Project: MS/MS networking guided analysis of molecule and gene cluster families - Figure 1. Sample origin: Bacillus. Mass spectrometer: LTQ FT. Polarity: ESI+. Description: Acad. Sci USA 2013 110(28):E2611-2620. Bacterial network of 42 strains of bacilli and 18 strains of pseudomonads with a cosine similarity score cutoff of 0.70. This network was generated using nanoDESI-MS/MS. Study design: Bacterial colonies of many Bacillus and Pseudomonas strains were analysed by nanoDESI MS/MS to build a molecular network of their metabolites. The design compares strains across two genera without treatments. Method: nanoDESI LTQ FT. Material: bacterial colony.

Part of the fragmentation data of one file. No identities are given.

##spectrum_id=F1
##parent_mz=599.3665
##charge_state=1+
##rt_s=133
|Ion m/z|INTENSITY|
|---:|---:|
|301.3391|2791|
|384.2501|2030|
|436.2144|2527|
|437.3858|1907|
|465.4306|1740|
|467.1079|2998|
|469.2690|2087|
|470.2919|3403|
|483.1071|1610|
|484.3344|1531|
|510.1598|1671|
|538.3638|3210|
|554.3541|3484|
|555.4417|1536|
|563.3510|2456|
|580.2629|10000|
|581.2286|8687|
|582.3754|3872|

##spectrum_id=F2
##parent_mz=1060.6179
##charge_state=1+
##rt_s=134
|Ion m/z|INTENSITY|
|---:|---:|
|479.3584|1606|
|708.5840|2133|
|709.5551|3604|
|710.5602|2649|
|723.4994|3599|
|724.4857|5459|
|744.6382|1315|
|745.5869|1331|
|815.8835|2571|
|816.7566|7861|
|817.6196|10000|
|818.5901|1367|
|831.5220|2754|
|947.6691|1953|
|948.6213|4421|
|989.7164|2588|
|1033.6624|2081|
|1043.6946|2756|

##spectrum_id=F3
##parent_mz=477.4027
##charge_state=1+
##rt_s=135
|Ion m/z|INTENSITY|
|---:|---:|
|314.2094|824|
|316.3123|828|
|327.1553|767|
|347.3406|832|
|356.0859|797|
|357.2913|754|
|364.3147|958|
|365.1730|872|
|368.9774|1674|
|387.2405|10000|
|388.4085|1039|
|405.2167|2362|
|432.3893|1214|
|434.2459|1176|
|458.3641|6348|
|459.3267|5854|
|460.2775|2036|
|468.5072|864|

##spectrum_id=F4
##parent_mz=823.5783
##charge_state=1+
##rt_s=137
|Ion m/z|INTENSITY|
|---:|---:|
|301.1407|3142|
|523.4498|4653|
|676.3679|1371|
|691.2177|1384|
|694.1870|1782|
|701.9896|1508|
|706.1495|1676|
|707.1488|1514|
|778.2443|2930|
|779.1040|1447|
|780.7446|1890|
|786.0720|1431|
|787.0768|1824|
|804.3019|10000|
|805.1818|8618|
|805.9600|4182|
|806.7068|1573|
|808.1530|1528|

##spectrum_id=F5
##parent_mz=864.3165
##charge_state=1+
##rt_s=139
|Ion m/z|INTENSITY|
|---:|---:|
|520.4357|1519|
|521.3131|1259|
|697.9716|1333|
|701.5288|1515|
|735.0553|2023|
|743.3179|1503|
|748.4155|1183|
|778.8092|1874|
|780.0188|1559|
|803.3212|1993|
|816.8236|1653|
|819.2422|2042|
|827.2046|1575|
|828.2828|1339|
|833.4163|1219|
|845.2468|10000|
|846.3108|6733|
|847.3778|4343|

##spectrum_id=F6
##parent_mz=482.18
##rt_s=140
|Ion m/z|INTENSITY|
|---:|---:|
|301.0284|1810|
|303.1543|2031|
|319.1583|3652|
|398.0188|1689|
|412.3127|2041|
|413.1347|1974|
|414.1549|2085|
|420.9618|3137|
|422.1050|2375|
|423.1178|6318|
|424.3893|2147|
|436.1676|1637|
|438.3896|2576|
|463.2341|10000|
|464.2393|8643|
|465.1501|4690|
|472.1298|2563|
|472.9846|3208|

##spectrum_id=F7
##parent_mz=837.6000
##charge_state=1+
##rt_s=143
|Ion m/z|INTENSITY|
|---:|---:|
|301.2494|4895|
|494.2590|1794|
|537.5950|7080|
|671.1155|1866|
|672.4368|1849|
|716.3188|3115|
|717.3918|2161|
|720.3511|2189|
|752.9578|2191|
|754.0782|1704|
|769.0497|1771|
|789.9335|3750|
|790.9921|3789|
|792.5043|1722|
|800.6587|1866|
|818.2544|6602|
|819.3010|10000|
|820.3527|4148|

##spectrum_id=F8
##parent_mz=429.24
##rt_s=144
|Ion m/z|INTENSITY|
|---:|---:|
|248.0867|2515|
|249.0436|8740|
|309.0663|2284|
|328.1975|2202|
|339.1419|2236|
|341.0672|2583|
|345.0673|3206|
|360.0714|3455|
|361.0385|3982|
|368.1331|5293|
|369.1206|2708|
|382.0140|2451|
|383.1378|3220|
|385.2688|6982|
|386.2148|2273|
|410.2289|8921|
|411.2126|10000|
|412.2624|4712|

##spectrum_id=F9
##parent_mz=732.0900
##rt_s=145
|Ion m/z|INTENSITY|
|---:|---:|
|389.3093|10000|
|390.2416|1786|
|551.2082|1903|
|612.2336|1488|
|616.3015|1324|
|646.9335|1926|
|670.6215|1858|
|671.3516|2362|
|672.2531|1354|
|685.0167|2847|
|685.9524|2666|
|687.4222|1313|
|688.3329|1504|
|696.2798|1760|
|712.5354|2378|
|713.2925|4998|
|714.4052|6616|
|715.4436|4395|

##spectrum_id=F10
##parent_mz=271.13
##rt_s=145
|Ion m/z|INTENSITY|
|---:|---:|
|136.1799|592|
|165.1617|654|
|182.1647|10000|
|200.2212|6187|
|207.2406|546|
|210.2603|445|
|211.2408|2323|
|212.1695|405|
|224.2614|696|
|225.0846|3013|
|253.2126|3137|
|254.2341|798|

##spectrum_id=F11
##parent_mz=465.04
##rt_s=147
|Ion m/z|INTENSITY|
|---:|---:|
|256.2709|534|
|310.3566|792|
|352.2058|1068|
|365.3281|804|
|366.3221|833|
|368.4550|552|
|380.3633|822|
|381.0862|714|
|394.2924|675|
|396.1423|532|
|397.0613|617|
|405.1703|682|
|420.3875|4030|
|434.4134|1984|
|436.4099|891|
|446.4269|4890|
|447.2471|10000|
|448.2173|1682|

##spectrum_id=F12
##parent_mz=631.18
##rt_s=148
|Ion m/z|INTENSITY|
|---:|---:|
|348.3337|1686|
|408.1370|1615|
|439.3665|1549|
|463.3647|1744|
|484.3639|1953|
|514.1675|1530|
|515.3029|1886|
|546.0812|1525|
|547.0717|1475|
|570.1967|3171|
|571.2004|2017|
|586.2150|4006|
|587.1707|2078|
|600.8765|1737|
|611.8322|3303|
|612.4556|10000|
|613.3422|8569|
|614.2207|3347|

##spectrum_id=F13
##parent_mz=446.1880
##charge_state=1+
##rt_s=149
|Ion m/z|INTENSITY|
|---:|---:|
|328.2130|439|
|330.2493|1471|
|331.2059|304|
|411.2484|402|
|428.4287|1188|
|429.3181|10000|
|430.2658|2522|
|431.3752|344|

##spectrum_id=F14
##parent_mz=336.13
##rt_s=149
|Ion m/z|INTENSITY|
|---:|---:|
|199.1480|5195|
|204.1877|1735|
|207.1647|1417|
|215.1996|1155|
|245.2052|1840|
|251.1303|1104|
|262.1175|1522|
|267.0834|6641|
|275.1405|3953|
|276.1063|1606|
|289.2277|2419|
|290.1974|1564|
|291.1370|1570|
|292.1948|1384|
|305.2003|1111|
|317.1313|10000|
|318.1070|6484|
|319.2059|1858|

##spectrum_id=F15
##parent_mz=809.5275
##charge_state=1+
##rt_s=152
|Ion m/z|INTENSITY|
|---:|---:|
|466.1246|1978|
|467.0970|3450|
|629.0638|1376|
|639.7545|1367|
|661.2478|1525|
|689.1063|2983|
|694.3083|1841|
|712.7308|1460|
|719.1563|1564|
|723.8740|1938|
|725.0474|1871|
|748.1517|2693|
|749.0406|1720|
|761.9265|1555|
|763.0165|2593|
|765.2220|1621|
|790.4232|8887|
|791.4923|10000|

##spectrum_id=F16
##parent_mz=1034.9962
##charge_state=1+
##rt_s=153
|Ion m/z|INTENSITY|
|---:|---:|
|710.5634|8828|
|789.6141|4558|
|842.0636|4219|
|919.1895|7837|
|932.9795|7651|
|935.5951|9097|
|944.2985|5923|
|952.9733|5859|
|960.4618|4871|
|973.3120|6011|
|974.1527|4629|
|975.1364|7197|
|988.3367|5664|
|990.9186|5332|
|995.3591|4946|
|1015.9159|9023|
|1016.5602|10000|
|1017.3875|7104|

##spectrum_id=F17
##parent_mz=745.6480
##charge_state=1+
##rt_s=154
|Ion m/z|INTENSITY|
|---:|---:|
|402.9695|2769|
|527.1716|8608|
|575.3119|1956|
|589.1968|2810|
|624.9672|2607|
|629.3970|2646|
|630.4374|2030|
|631.4345|1644|
|661.0302|2546|
|671.1515|1914|
|677.1226|3503|
|685.1949|2495|
|699.1017|3728|
|701.4130|3364|
|702.7485|1581|
|726.5045|8657|
|727.3719|10000|
|728.2668|5576|

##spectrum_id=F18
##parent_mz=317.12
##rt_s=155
|Ion m/z|INTENSITY|
|---:|---:|
|180.0875|4609|
|181.1128|853|
|196.2320|1389|
|203.2220|813|
|226.1490|798|
|228.1462|3123|
|233.0730|1464|
|247.9936|1656|
|249.1019|1659|
|271.1926|643|
|272.1955|10000|
|280.1661|778|
|281.1770|695|
|298.1650|3960|
|299.1440|3445|
|300.2411|1333|
|307.3620|600|
|308.3568|598|

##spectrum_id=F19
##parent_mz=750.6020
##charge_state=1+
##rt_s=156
|Ion m/z|INTENSITY|
|---:|---:|
|246.1965|3169|
|408.1006|3506|
|527.2141|2075|
|528.2860|2732|
|585.2476|2147|
|594.1862|2059|
|603.2162|2179|
|630.2123|4121|
|682.1403|2072|
|689.3286|4875|
|690.1109|5005|
|691.1793|2367|
|703.8418|3660|
|705.2219|2395|
|706.3907|2715|
|731.5714|10000|
|732.4923|9185|
|733.3807|2380|

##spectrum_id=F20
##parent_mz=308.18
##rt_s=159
|Ion m/z|INTENSITY|
|---:|---:|
|175.1398|5293|
|192.0556|1589|
|195.1938|1490|
|226.1554|1313|
|233.1772|1267|
|235.1684|986|
|239.1805|1724|
|247.1499|3838|
|249.1019|1383|
|261.0051|2463|
|262.0693|1227|
|263.1184|2710|
|264.2187|1794|
|265.1608|1252|
|289.1074|10000|
|290.1018|5293|
|291.1632|1938|
|299.0027|964|

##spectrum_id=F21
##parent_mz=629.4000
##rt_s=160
|Ion m/z|INTENSITY|
|---:|---:|
|467.1715|2078|
|477.0781|2325|
|500.2596|2009|
|509.2426|2423|
|514.2778|2021|
|527.2274|2893|
|538.2446|1962|
|543.2450|2617|
|561.1561|2142|
|568.3951|3779|
|569.3245|5342|
|570.3691|2642|
|584.2375|3677|
|585.4849|1953|
|591.9254|2192|
|610.1849|10000|
|611.2668|9385|
|612.2307|4287|

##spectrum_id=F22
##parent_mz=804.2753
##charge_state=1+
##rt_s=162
|Ion m/z|INTENSITY|
|---:|---:|
|461.1557|3137|
|462.2535|1968|
|638.5708|1414|
|656.2142|1527|
|657.2722|1416|
|672.1374|1432|
|683.2832|2261|
|688.2749|1929|
|713.1118|1758|
|719.0194|1771|
|734.8138|1349|
|743.2145|1508|
|744.1188|1307|
|757.1515|1761|
|759.4813|2467|
|785.1649|10000|
|786.2266|6880|
|787.2195|4231|

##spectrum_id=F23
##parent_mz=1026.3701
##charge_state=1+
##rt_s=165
|Ion m/z|INTENSITY|
|---:|---:|
|522.2388|6294|
|683.0718|2834|
|697.7615|2639|
|758.0402|2705|
|851.4257|7476|
|863.5027|3071|
|879.2122|2595|
|897.1952|3289|
|927.1506|2651|
|952.9417|3203|
|983.3925|4109|
|991.4547|2942|
|993.1106|3135|
|995.4244|3105|
|996.5544|3384|
|1007.5349|10000|
|1008.5071|9521|
|1009.6163|4900|

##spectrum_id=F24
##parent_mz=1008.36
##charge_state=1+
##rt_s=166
|Ion m/z|INTENSITY|
|---:|---:|
|325.0822|9326|
|486.4017|3970|
|487.0352|4299|
|582.4618|2194|
|666.1560|2893|
|805.4884|2079|
|828.6035|2369|
|835.6366|2920|
|908.9384|2708|
|947.2949|3813|
|948.0824|2090|
|962.2056|2299|
|973.5289|3108|
|976.5746|3057|
|988.6290|3987|
|989.6925|4937|
|990.3351|10000|
|991.2627|6611|

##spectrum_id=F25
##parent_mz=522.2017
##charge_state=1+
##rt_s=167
|Ion m/z|INTENSITY|
|---:|---:|
|162.1072|2264|
|180.1100|10000|
|181.0931|6597|
|182.1179|726|
|327.3431|659|
|343.1985|502|
|344.2375|767|
|345.2605|1310|
|353.1094|957|
|365.1680|745|
|403.3076|587|
|434.3556|727|
|463.2461|638|
|480.2587|560|
|505.2829|1658|
|506.2452|1823|
|507.2245|645|
|515.1052|742|

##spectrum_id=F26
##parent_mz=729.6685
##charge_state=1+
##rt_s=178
|Ion m/z|INTENSITY|
|---:|---:|
|391.3204|1194|
|428.3768|753|
|548.8015|796|
|551.4445|895|
|556.4362|1761|
|557.4540|1379|
|570.8401|974|
|572.2252|817|
|587.6198|1000|
|639.3406|751|
|665.5934|848|
|671.4894|2432|
|683.3510|1627|
|685.5021|2112|
|693.6020|948|
|710.5319|10000|
|711.5963|5181|
|712.5852|2020|

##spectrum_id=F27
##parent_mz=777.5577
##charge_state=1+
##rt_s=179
|Ion m/z|INTENSITY|
|---:|---:|
|376.4468|614|
|406.6561|1021|
|506.7145|862|
|533.5210|649|
|602.5573|631|
|605.4576|613|
|718.7153|631|
|730.4791|779|
|731.5135|690|
|732.4886|1016|
|733.4768|698|
|740.6534|845|
|741.6351|764|
|747.5819|575|
|758.6075|10000|
|759.5870|8887|
|760.6361|1862|
|767.4447|1046|

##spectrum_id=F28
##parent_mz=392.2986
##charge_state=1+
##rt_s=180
|Ion m/z|INTENSITY|
|---:|---:|
|149.0481|10000|
|150.0398|5986|
|151.0782|499|
|167.0482|2238|
|168.1723|1157|
|250.2438|786|
|260.8500|1881|
|261.7499|2959|
|266.2581|432|
|279.1856|1914|
|280.1573|3496|
|357.1884|505|
|374.3126|2766|
|375.3304|1946|
|376.3591|656|

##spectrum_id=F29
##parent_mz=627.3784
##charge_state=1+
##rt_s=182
|Ion m/z|INTENSITY|
|---:|---:|
|329.1268|607|
|401.2510|799|
|469.4501|588|
|491.3317|792|
|525.5257|575|
|567.2008|571|
|569.5128|1075|
|580.4093|710|
|581.5176|1238|
|582.6697|765|
|583.6333|994|
|590.6158|991|
|591.6112|979|
|592.8296|987|
|597.5259|655|
|608.5134|6675|
|609.4747|10000|
|610.4736|2986|

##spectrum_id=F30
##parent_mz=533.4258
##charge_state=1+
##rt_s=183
|Ion m/z|INTENSITY|
|---:|---:|
|180.0974|1251|
|336.3770|1620|
|337.3855|383|
|354.3188|9263|
|368.2696|546|
|374.3309|347|
|461.4467|365|
|473.5400|411|
|474.4949|465|
|486.6732|384|
|487.5966|553|
|489.4476|395|
|497.6696|1137|
|498.6559|548|
|499.5517|468|
|514.5048|10000|
|515.5400|8550|
|516.5831|7915|

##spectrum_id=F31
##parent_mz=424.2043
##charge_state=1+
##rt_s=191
|Ion m/z|INTENSITY|
|---:|---:|
|176.1379|342|
|232.1873|2336|
|233.2784|419|
|250.1689|8633|
|251.2794|940|
|371.2748|856|
|372.2295|317|
|389.4286|657|
|390.2963|571|
|406.3318|3655|
|407.2450|10000|
|408.3145|1351|

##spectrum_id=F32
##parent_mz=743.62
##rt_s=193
|Ion m/z|INTENSITY|
|---:|---:|
|403.0103|2057|
|417.0672|826|
|442.9771|1699|
|459.7284|5205|
|462.7357|1931|
|479.3132|833|
|505.2419|3091|
|543.2736|5151|
|557.9205|1801|
|559.0255|1309|
|583.6627|1516|
|602.5050|1868|
|699.4398|6792|
|707.8314|2294|
|714.6107|3533|
|724.7328|5591|
|725.6497|10000|
|726.7970|8433|

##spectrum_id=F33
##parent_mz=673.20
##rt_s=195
|Ion m/z|INTENSITY|
|---:|---:|
|229.1792|1943|
|248.0735|3169|
|318.3405|5571|
|320.3987|4985|
|331.3243|1924|
|372.2398|1881|
|376.4589|10000|
|431.3240|5781|
|432.3912|2235|
|496.4294|7051|
|500.6121|3750|
|556.4462|2744|
|574.5946|2493|
|616.9028|3662|
|630.4028|2271|
|654.1128|5229|
|654.8579|7139|
|656.4424|2028|

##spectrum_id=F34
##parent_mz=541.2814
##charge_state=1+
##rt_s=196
|Ion m/z|INTENSITY|
|---:|---:|
|283.2776|834|
|285.1997|341|
|291.2586|441|
|311.3466|492|
|423.3796|314|
|469.7364|376|
|482.5712|385|
|483.5905|352|
|495.5185|656|
|496.3978|323|
|504.5280|1694|
|505.4287|1114|
|506.5398|1855|
|508.9570|365|
|522.4819|10000|
|523.4745|6240|
|524.5424|5425|

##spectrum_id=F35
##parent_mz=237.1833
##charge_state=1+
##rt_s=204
|Ion m/z|INTENSITY|
|---:|---:|
|85.1224|310|
|105.0983|479|
|109.1193|336|
|145.1690|1167|
|159.1925|1023|
|201.2129|10000|

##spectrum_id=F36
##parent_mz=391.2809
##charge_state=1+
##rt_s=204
|Ion m/z|INTENSITY|
|---:|---:|
|149.0820|10000|
|167.0996|1711|
|260.2270|610|
|260.8912|1376|
|279.0258|2957|
|373.3454|339|

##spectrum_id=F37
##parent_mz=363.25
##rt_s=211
|Ion m/z|INTENSITY|
|---:|---:|
|201.1907|1155|
|235.2848|817|
|246.1586|859|
|273.2502|985|
|275.1088|892|
|291.2630|823|
|305.3175|1414|
|317.2009|991|
|318.2782|1523|
|319.3831|1396|
|332.3304|999|
|333.2419|1510|
|334.2664|1063|
|344.2241|3721|
|345.2202|10000|
|346.2264|6240|
|347.2740|848|
|354.4317|794|

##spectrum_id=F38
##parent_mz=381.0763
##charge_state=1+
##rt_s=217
|Ion m/z|INTENSITY|
|---:|---:|
|157.1363|889|
|178.8676|962|
|200.7896|1469|
|215.2506|720|
|219.2724|1501|
|222.2389|1154|
|224.2287|1010|
|227.1404|674|
|238.1641|1453|
|250.3031|827|
|297.2073|953|
|334.2163|904|
|339.2761|1478|
|351.2879|1127|
|352.1982|1615|
|353.3453|1477|
|363.4446|10000|
|364.3522|3975|

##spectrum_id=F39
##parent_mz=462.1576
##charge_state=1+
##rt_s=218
|Ion m/z|INTENSITY|
|---:|---:|
|346.3039|448|
|418.3665|649|
|419.3680|350|
|426.3693|443|
|427.3427|712|
|443.3990|2271|
|444.4238|6846|
|445.2673|10000|
|446.3421|673|

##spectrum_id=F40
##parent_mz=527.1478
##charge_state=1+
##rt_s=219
|Ion m/z|INTENSITY|
|---:|---:|
|185.1225|398|
|203.2341|392|
|305.1988|670|
|347.2174|9082|
|348.2797|514|
|365.1659|10000|
|366.2932|641|
|407.1859|505|
|467.2148|5713|
|468.2318|737|
|507.6860|612|
|508.6971|1346|
|509.3198|2561|
|510.2982|355|

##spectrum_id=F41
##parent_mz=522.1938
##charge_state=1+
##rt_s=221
|Ion m/z|INTENSITY|
|---:|---:|
|180.2041|3242|
|292.8328|358|
|365.2496|630|
|404.3982|825|
|405.3543|536|
|431.5198|370|
|463.5128|392|
|475.5187|503|
|476.7619|828|
|477.5368|885|
|479.4958|443|
|486.5710|783|
|487.4466|436|
|502.7680|1202|
|503.5164|5142|
|504.5087|10000|
|505.6780|3005|
|512.3574|476|

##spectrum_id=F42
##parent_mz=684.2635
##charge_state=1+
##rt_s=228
|Ion m/z|INTENSITY|
|---:|---:|
|504.1921|10000|
|505.3091|1730|
|509.0689|1298|
|511.7538|1257|
|519.3838|2233|
|527.3528|2732|
|551.5452|1315|
|555.3289|1488|
|567.4655|1886|
|611.4973|1492|
|639.0276|2421|
|640.5455|1182|
|649.1207|1163|
|664.6659|1360|
|665.4915|6772|
|666.3399|7104|
|667.3577|4363|
|668.2653|1366|

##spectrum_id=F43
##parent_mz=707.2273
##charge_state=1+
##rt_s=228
|Ion m/z|INTENSITY|
|---:|---:|
|353.2745|1132|
|365.1000|3640|
|381.4020|978|
|392.3971|1342|
|408.7781|1051|
|421.0979|1025|
|464.0124|1448|
|536.6857|1101|
|564.1072|1320|
|564.7865|1702|
|588.5242|1047|
|591.6115|1628|
|632.5766|1215|
|662.8331|1068|
|687.5975|10000|
|688.5497|6074|
|689.7704|5015|
|690.7100|1630|

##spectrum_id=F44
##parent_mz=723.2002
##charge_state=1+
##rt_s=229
|Ion m/z|INTENSITY|
|---:|---:|
|465.4527|1304|
|481.3057|1417|
|593.3102|2271|
|603.1703|1824|
|609.2220|2712|
|619.4086|1237|
|675.5651|2014|
|676.5416|2047|
|677.5081|2393|
|679.3305|2103|
|680.5229|1711|
|694.4419|1689|
|696.6217|1238|
|703.8164|7432|
|704.5275|7075|
|705.4182|10000|
|706.2407|8052|
|707.2281|2964|

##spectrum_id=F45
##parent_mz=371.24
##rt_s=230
|Ion m/z|INTENSITY|
|---:|---:|
|259.0002|420|
|334.3283|422|
|335.3425|524|
|352.3426|10000|
|353.3349|1844|
|354.9128|1050|

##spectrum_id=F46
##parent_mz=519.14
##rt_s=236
|Ion m/z|INTENSITY|
|---:|---:|
|221.1982|324|
|281.0724|10000|
|298.8085|1199|
|415.0657|372|
|462.8349|652|
|474.9809|436|
|476.0616|318|
|478.8535|1381|
|500.4986|1365|
|501.4431|1064|
|502.9388|6636|

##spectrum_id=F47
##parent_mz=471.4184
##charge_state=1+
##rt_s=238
|Ion m/z|INTENSITY|
|---:|---:|
|318.3750|526|
|357.2842|611|
|384.2702|506|
|411.2215|875|
|412.4044|836|
|413.4237|880|
|425.4749|555|
|426.5107|978|
|427.3751|1556|
|428.2634|1126|
|435.3033|930|
|436.3002|716|
|441.4591|706|
|442.4981|665|
|452.4077|6211|
|453.3461|8867|
|454.3303|10000|
|455.3409|953|

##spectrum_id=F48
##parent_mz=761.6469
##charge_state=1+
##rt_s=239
|Ion m/z|INTENSITY|
|---:|---:|
|436.9728|631|
|451.3313|822|
|463.4607|805|
|530.6782|704|
|533.6649|586|
|548.2399|818|
|585.8528|674|
|602.7938|661|
|645.5127|602|
|712.7352|1097|
|714.6321|1337|
|723.3040|711|
|724.4762|807|
|728.7233|682|
|740.7217|10000|
|741.6932|4280|
|742.6403|3035|
|758.5604|730|

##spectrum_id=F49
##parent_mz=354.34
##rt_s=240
|Ion m/z|INTENSITY|
|---:|---:|
|198.1248|953|
|252.2384|515|
|254.2936|603|
|256.2896|531|
|263.1611|620|
|264.3051|1230|
|265.1638|527|
|275.2209|545|
|291.2437|607|
|293.3216|530|
|295.3417|524|
|308.1643|867|
|309.2193|998|
|310.2981|491|
|325.2481|767|
|335.2525|4534|
|336.2747|10000|
|337.2541|1311|

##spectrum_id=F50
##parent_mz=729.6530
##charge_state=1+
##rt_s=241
|Ion m/z|INTENSITY|
|---:|---:|
|374.3065|3020|
|384.7887|4919|
|450.3943|3667|
|466.2845|3401|
|489.0482|2888|
|512.4951|3987|
|528.4811|3242|
|581.3562|2854|
|599.4750|2837|
|606.8584|7319|
|611.3354|4675|
|639.3710|3240|
|643.1185|3228|
|682.1971|4072|
|708.4445|4849|
|709.2751|10000|
|710.4232|9092|
|711.1680|3582|

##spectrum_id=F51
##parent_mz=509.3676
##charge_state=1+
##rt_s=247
|Ion m/z|INTENSITY|
|---:|---:|
|321.2322|386|
|347.0233|490|
|350.4266|395|
|363.4264|349|
|392.3828|472|
|406.4022|440|
|409.2543|341|
|447.4741|418|
|449.4361|364|
|463.5468|416|
|464.4285|608|
|465.3542|584|
|472.4501|582|
|473.3856|1012|
|474.3732|928|
|490.5075|10000|
|491.5159|6572|
|492.5017|2524|

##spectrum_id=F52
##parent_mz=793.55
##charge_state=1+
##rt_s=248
|Ion m/z|INTENSITY|
|---:|---:|
|406.4587|1469|
|407.3890|2583|
|408.4252|1282|
|424.4747|7061|
|425.2562|4819|
|439.3956|1788|
|453.3939|1310|
|495.5381|1362|
|550.7255|1733|
|593.8401|1503|
|705.7422|1517|
|746.6038|1290|
|747.6534|1519|
|748.6068|1603|
|774.5023|10000|
|775.5159|7485|
|776.5400|3481|
|784.0776|1310|

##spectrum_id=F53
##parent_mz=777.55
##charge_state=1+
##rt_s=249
|Ion m/z|INTENSITY|
|---:|---:|
|674.8130|2839|
|680.8830|3982|
|692.8121|1519|
|694.8138|7451|
|696.0378|2500|
|696.9394|3545|
|710.8816|5146|
|711.8287|2681|
|722.7919|8540|
|723.9740|1805|
|724.7747|3972|
|734.6976|9009|
|736.8010|1653|
|738.8879|1940|
|740.7935|1705|
|752.7166|3779|
|760.6274|10000|
|761.6907|3140|

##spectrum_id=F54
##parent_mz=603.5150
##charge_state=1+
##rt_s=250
|Ion m/z|INTENSITY|
|---:|---:|
|504.8591|1051|
|518.8746|8643|
|519.9727|1125|
|521.0426|2279|
|534.8717|5464|
|536.0555|972|
|536.9833|1113|
|543.4189|1576|
|544.3530|1320|
|546.9497|1738|
|555.7125|1260|
|557.3291|1504|
|558.7642|3391|
|559.8291|2042|
|562.8355|1588|
|584.7916|10000|
|585.4724|4695|
|586.1731|5796|

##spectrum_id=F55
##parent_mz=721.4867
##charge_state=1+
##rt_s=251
|Ion m/z|INTENSITY|
|---:|---:|
|634.0204|1019|
|636.1472|1324|
|636.9865|925|
|638.7833|1577|
|651.9469|1587|
|652.9665|1344|
|653.9658|1027|
|658.6848|1021|
|661.3042|942|
|674.1649|891|
|675.5007|2261|
|676.7566|3005|
|677.9186|1418|
|684.8136|905|
|701.6637|3018|
|702.6759|10000|
|703.6681|7124|
|704.6776|4597|

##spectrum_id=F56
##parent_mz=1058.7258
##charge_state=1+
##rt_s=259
|Ion m/z|INTENSITY|
|---:|---:|
|391.3926|1621|
|463.4014|4026|
|481.3696|1049|
|594.4769|2754|
|595.4666|931|
|707.5528|8848|
|708.5222|3003|
|742.5865|2252|
|743.6890|1118|
|814.5186|10000|
|815.5751|4565|
|945.5885|4175|
|946.6393|2837|
|986.6969|1791|
|987.7019|1456|
|1030.7155|1199|
|1040.6018|1971|
|1041.6735|965|

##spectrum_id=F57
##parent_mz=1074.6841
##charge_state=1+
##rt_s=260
|Ion m/z|INTENSITY|
|---:|---:|
|479.4179|1472|
|610.4722|1148|
|723.4613|6255|
|724.5317|1976|
|758.4031|1763|
|759.6291|565|
|830.3993|10000|
|831.4797|3643|
|960.8942|677|
|961.6732|2971|
|962.6865|1625|
|976.6678|695|
|1002.6909|1589|
|1003.6293|1003|
|1046.5652|1263|
|1047.7762|534|
|1056.6848|1327|
|1057.6797|590|

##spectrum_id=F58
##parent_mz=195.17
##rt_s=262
|Ion m/z|INTENSITY|
|---:|---:|
|101.0205|4319|
|108.0736|3071|
|126.1071|3181|
|136.0381|4419|
|138.1173|2156|
|139.0362|1063|
|148.0294|5444|
|150.1577|7627|
|151.0102|7114|
|151.9883|3518|
|160.1935|5815|
|165.1527|7314|
|167.1566|10000|

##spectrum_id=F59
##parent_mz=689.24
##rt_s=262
|Ion m/z|INTENSITY|
|---:|---:|
|347.2459|3315|
|348.2483|321|
|365.2215|2549|
|467.1877|708|
|509.2465|10000|
|510.2125|1962|
|527.1776|8481|
|528.2551|1639|
|569.1773|906|
|571.5093|318|
|599.2891|312|
|629.3010|6235|
|630.2900|1940|
|642.7678|371|
|669.5746|455|
|670.4930|1159|
|671.2993|2930|
|672.3198|881|

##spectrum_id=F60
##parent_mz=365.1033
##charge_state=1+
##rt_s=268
|Ion m/z|INTENSITY|
|---:|---:|
|185.1107|323|
|203.1079|3105|
|250.3006|453|
|305.1148|2522|
|306.3016|565|
|319.2396|511|
|329.2573|543|
|334.2947|1157|
|346.3213|2854|
|347.3108|10000|
|348.4193|7480|

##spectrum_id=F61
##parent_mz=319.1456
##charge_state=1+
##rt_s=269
|Ion m/z|INTENSITY|
|---:|---:|
|135.0637|1907|
|149.0742|5054|
|191.1548|6318|
|192.1801|1920|
|195.2336|3542|
|201.1699|8276|
|209.1393|9370|
|210.1311|1942|
|216.2069|3560|
|218.2756|5073|
|221.1135|4578|
|230.0014|2306|
|243.1902|2695|
|254.9256|2568|
|256.9975|3765|
|282.1652|3206|
|283.3163|10000|
|302.0861|4675|

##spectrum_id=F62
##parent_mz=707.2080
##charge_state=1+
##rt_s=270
|Ion m/z|INTENSITY|
|---:|---:|
|407.2952|1312|
|545.6169|963|
|562.6479|871|
|564.6398|1160|
|587.5719|927|
|601.5871|758|
|617.3073|721|
|643.6176|807|
|645.5326|1025|
|657.5195|971|
|658.4772|826|
|659.5620|2186|
|660.3633|1171|
|669.5472|1044|
|685.5888|7339|
|686.5972|10000|
|687.5732|6587|
|688.4784|1573|

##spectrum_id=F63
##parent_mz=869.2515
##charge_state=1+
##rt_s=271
|Ion m/z|INTENSITY|
|---:|---:|
|541.3945|728|
|697.6223|687|
|784.8258|873|
|797.7509|734|
|800.0913|731|
|807.4091|1111|
|809.6996|947|
|822.0258|2015|
|822.8112|1142|
|823.6823|2625|
|824.7400|1368|
|825.8215|1206|
|831.5651|946|
|838.5460|737|
|849.7118|8457|
|850.7286|10000|
|851.7510|5874|
|852.7312|1500|

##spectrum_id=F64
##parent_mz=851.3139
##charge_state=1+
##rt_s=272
|Ion m/z|INTENSITY|
|---:|---:|
|509.1809|4868|
|671.1838|8672|
|689.3015|10000|
|731.2823|2524|
|766.9539|3450|
|782.7767|2754|
|783.7993|2448|
|784.7186|2465|
|788.5989|2220|
|791.2853|8164|
|792.4021|2800|
|796.9041|3230|
|806.6144|6763|
|810.9059|2556|
|824.5953|4380|
|831.7340|3269|
|832.7887|9180|
|833.7927|3823|

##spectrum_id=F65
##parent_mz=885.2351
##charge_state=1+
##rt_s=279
|Ion m/z|INTENSITY|
|---:|---:|
|541.5749|956|
|542.2145|1423|
|543.2336|2474|
|689.2930|1686|
|728.1646|893|
|755.6642|1427|
|756.5366|1058|
|769.3687|1041|
|770.3816|1122|
|823.4315|864|
|825.1736|982|
|838.8833|1691|
|840.2274|1952|
|841.2219|1058|
|865.6782|5801|
|866.6630|10000|
|867.5861|5957|
|868.5039|3252|

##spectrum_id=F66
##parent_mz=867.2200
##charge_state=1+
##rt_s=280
|Ion m/z|INTENSITY|
|---:|---:|
|376.4149|9839|
|445.5191|2847|
|494.3300|4167|
|496.3367|2438|
|497.4191|2399|
|511.5099|1757|
|513.3981|3445|
|565.1997|2783|
|581.6481|1805|
|669.9467|2214|
|723.4362|2358|
|807.3264|3962|
|814.7006|2433|
|825.1779|2478|
|847.8070|10000|
|848.5759|7412|
|849.5929|3584|
|865.6442|2559|

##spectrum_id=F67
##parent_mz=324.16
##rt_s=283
|Ion m/z|INTENSITY|
|---:|---:|
|111.1050|1262|
|124.8519|1246|
|149.0312|1106|
|155.1643|1577|
|169.0301|1257|
|175.0679|884|
|253.0773|1481|
|261.2649|840|
|277.2630|1490|
|278.7457|2186|
|281.2437|1116|
|287.3294|2240|
|288.3401|868|
|295.2720|1521|
|305.2929|10000|
|306.2966|9336|
|307.3538|3962|
|308.2078|1088|

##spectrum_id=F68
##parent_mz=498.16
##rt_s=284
|Ion m/z|INTENSITY|
|---:|---:|
|241.9616|529|
|358.8069|540|
|383.1824|658|
|387.2551|705|
|399.0210|704|
|425.0722|771|
|429.2072|1262|
|438.3441|848|
|439.2591|1104|
|441.4592|603|
|453.2211|943|
|454.2134|782|
|455.3037|869|
|463.3799|935|
|470.8159|580|
|479.3450|3384|
|480.5010|10000|
|481.4577|5283|

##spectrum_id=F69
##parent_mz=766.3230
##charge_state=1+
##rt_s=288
|Ion m/z|INTENSITY|
|---:|---:|
|398.2871|1362|
|534.4100|7861|
|535.4772|4473|
|536.3979|2917|
|537.3670|1753|
|558.0251|1461|
|566.1667|4937|
|637.3850|1501|
|650.4952|2139|
|651.3542|1871|
|689.2421|1624|
|721.3923|2395|
|722.2941|1605|
|747.2939|10000|
|748.3359|7886|
|749.3948|3801|
|751.2191|2073|
|756.3169|6631|

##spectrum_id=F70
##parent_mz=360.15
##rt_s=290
|Ion m/z|INTENSITY|
|---:|---:|
|129.0748|938|
|209.1776|918|
|261.0107|957|
|268.2127|1095|
|269.1080|1312|
|271.1426|2964|
|281.1617|840|
|282.3041|772|
|283.2380|992|
|298.1202|4265|
|301.3745|1127|
|325.0967|2391|
|327.3017|2605|
|333.1896|1010|
|341.2959|10000|
|342.1999|3416|
|342.8298|1097|
|344.3199|1942|

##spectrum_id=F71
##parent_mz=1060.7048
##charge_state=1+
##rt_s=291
|Ion m/z|INTENSITY|
|---:|---:|
|463.4350|4534|
|464.4565|1978|
|594.4952|2622|
|707.6472|10000|
|708.6351|6929|
|709.6353|2312|
|723.5223|4839|
|742.6345|1995|
|814.6155|9531|
|815.6329|9956|
|816.5406|9609|
|945.6429|3433|
|946.6342|4700|
|947.6073|4089|
|987.7285|2412|
|988.6902|2537|
|1032.6650|1898|
|1041.7059|1793|

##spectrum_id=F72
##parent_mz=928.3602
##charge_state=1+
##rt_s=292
|Ion m/z|INTENSITY|
|---:|---:|
|371.1972|850|
|406.1162|859|
|423.4349|1803|
|424.3173|10000|
|425.3914|1342|
|504.2352|7378|
|505.2331|1014|
|585.1345|1948|
|645.4716|771|
|796.5457|771|
|798.4050|879|
|851.1355|814|
|882.6489|833|
|884.3470|1166|
|908.7526|4016|
|909.6304|5889|
|910.6627|7227|
|911.5280|2573|

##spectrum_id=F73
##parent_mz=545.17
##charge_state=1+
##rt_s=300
|Ion m/z|INTENSITY|
|---:|---:|
|201.0981|1224|
|365.1431|4219|
|382.2856|1273|
|383.3001|1329|
|411.2554|1351|
|417.3113|1133|
|425.3688|919|
|427.1222|1791|
|429.3445|1387|
|430.3064|1010|
|446.2185|2959|
|447.2116|3220|
|485.3948|1443|
|525.7385|6182|
|526.5596|8135|
|527.4625|10000|
|528.3137|5752|
|543.5824|1026|

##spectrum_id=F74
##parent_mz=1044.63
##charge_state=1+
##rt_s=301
|Ion m/z|INTENSITY|
|---:|---:|
|391.4524|1707|
|463.3379|3918|
|481.3265|1084|
|594.4453|2737|
|693.5032|2043|
|707.5378|7959|
|708.5707|1577|
|728.5134|2458|
|800.5316|10000|
|801.6581|2336|
|814.5085|2198|
|818.5538|818|
|931.5475|4927|
|932.6857|1348|
|945.6351|1351|
|972.6852|2382|
|1016.6285|1652|
|1026.5820|1779|
